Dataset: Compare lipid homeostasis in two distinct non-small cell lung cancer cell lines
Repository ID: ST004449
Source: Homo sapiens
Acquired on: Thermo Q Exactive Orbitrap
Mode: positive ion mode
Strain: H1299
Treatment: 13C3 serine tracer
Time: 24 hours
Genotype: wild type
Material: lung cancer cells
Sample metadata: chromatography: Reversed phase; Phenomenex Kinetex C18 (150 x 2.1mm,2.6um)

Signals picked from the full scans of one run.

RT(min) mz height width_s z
19.64 899.887 4.7e5 15 1
19.64 903.901 4.7e5 15 1
19.64 872.719 4.1e5 17 1
19.64 888.850 3.7e5 16 -
19.64 902.898 3.6e5 16 -
19.64 907.914 3.2e5 17 1
19.64 883.772 2.9e5 15 1
19.64 880.797 2.3e5 15 1
19.64 578.522 2.2e5 25 -
19.65 881.827 9.4e5 14 1
19.65 886.844 2.7e5 14 -
19.65 752.749 2.3e5 8 -
19.65 891.813 1.8e5 16 -
19.65 708.722 1.8e5 8 -
19.74 871.716 6.9e5 16 -
19.89 524.771 1.8e5 10 1
19.90 760.589 2.3e5 5 1
